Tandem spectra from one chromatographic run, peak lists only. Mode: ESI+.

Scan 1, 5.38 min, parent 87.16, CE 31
-----
[55.08,1000]
[69.16,573]
[57.19,104]
-----

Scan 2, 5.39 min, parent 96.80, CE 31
-----
[55.12,1000]
[69.21,544]
[79.24,369]
[68.27,244]
-----

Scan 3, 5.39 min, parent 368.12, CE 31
-----
[351.34,1000]
[259.21,456]
[350.73,447]
[335.20,296]
[333.24,260]
[349.14,230]
[321.17,144]
[241.21,130]
[339.08,113]
[309.24,111]
[358.57,110]
[322.25,100]
[336.23,94]
[255.24,86]
[161.19,85]
[269.14,72]
[352.48,66]
[323.30,65]
[307.25,60]
[257.46,60]
[175.22,59]
[308.48,54]
[295.27,51]
[209.09,50]
[311.05,48]
[313.33,48]
[277.23,47]
[275.23,46]
-----

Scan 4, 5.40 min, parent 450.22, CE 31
-----
[433.04,1000]
[289.06,442]
[144.95,248]
[432.43,234]
[216.75,170]
[361.08,87]
[288.30,41]
[360.22,25]
-----

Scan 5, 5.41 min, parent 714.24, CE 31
-----
[528.98,1000]
[584.94,556]
[473.06,455]
[528.36,220]
[584.25,115]
-----

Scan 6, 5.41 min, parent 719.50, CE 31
-----
[441.29,1000]
[370.28,254]
[442.34,228]
[701.25,99]
[371.23,46]
[663.37,45]
[676.53,21]
[664.42,20]
-----

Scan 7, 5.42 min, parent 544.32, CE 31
-----
[526.34,1000]
[184.08,284]
-----

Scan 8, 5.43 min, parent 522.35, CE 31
-----
[505.04,1000]
[288.98,451]
[504.41,156]
[216.75,139]
[360.91,129]
[503.42,104]
[433.14,92]
[288.26,54]
[184.18,27]
[432.47,26]
[360.18,25]
[215.92,21]
-----

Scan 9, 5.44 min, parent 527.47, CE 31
-----
[508.98,1000]
[473.32,387]
[465.35,317]
[483.29,303]
[369.73,261]
[502.24,259]
[481.15,226]
[470.85,202]
[496.28,156]
[471.50,136]
[455.38,136]
[248.96,110]
[512.29,92]
[433.36,91]
[474.25,91]
[327.32,88]
[310.45,83]
[287.46,73]
[510.60,72]
[527.60,70]
[517.61,67]
[269.50,67]
[328.29,66]
[503.33,66]
[401.27,63]
[375.28,62]
[519.79,57]
[518.23,55]
-----

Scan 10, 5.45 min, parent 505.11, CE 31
-----
[458.61,1000]
[473.27,882]
[487.55,817]
[445.49,704]
[363.35,564]
[429.45,493]
[486.90,476]
[505.48,470]
[491.09,450]
[488.37,425]
[485.84,400]
[272.78,385]
[482.13,378]
[337.26,368]
[361.44,365]
[448.61,347]
[460.64,339]
[455.41,338]
[477.25,320]
[421.23,320]
[474.98,313]
[443.46,269]
[447.39,255]
[244.07,247]
[472.12,230]
[406.57,222]
[365.28,215]
[461.63,211]
-----

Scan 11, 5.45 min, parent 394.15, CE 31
-----
[377.19,1000]
[285.21,613]
[267.30,391]
[359.32,87]
[257.23,65]
[187.22,60]
[175.20,59]
[201.13,57]
[305.22,57]
[185.17,44]
[243.28,43]
[149.20,40]
[163.11,35]
[375.29,34]
[165.24,32]
[225.45,30]
[188.93,24]
[199.22,24]
[223.11,23]
[135.10,23]
[211.15,22]
[215.33,21]
[307.87,21]
[237.32,21]
-----

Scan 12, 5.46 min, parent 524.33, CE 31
-----
[506.02,1000]
[288.97,247]
[289.95,215]
[505.35,148]
[433.86,108]
[506.95,106]
[216.82,86]
[361.98,81]
[361.12,57]
[217.77,37]
[432.84,22]
-----

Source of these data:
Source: Rattus norvegicus
MS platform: Thermo Q Exactive Orbitrap
Study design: Study of cerebral metabolite pools in rat brain after acute cocaine injection and after withdrawal following repeated cocaine, compared with controls.
Method: positive mode, reversed phase C18-PFP
Material: brain tissue
Sample: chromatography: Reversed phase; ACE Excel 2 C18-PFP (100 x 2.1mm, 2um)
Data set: Cocaine administration and withdrawal
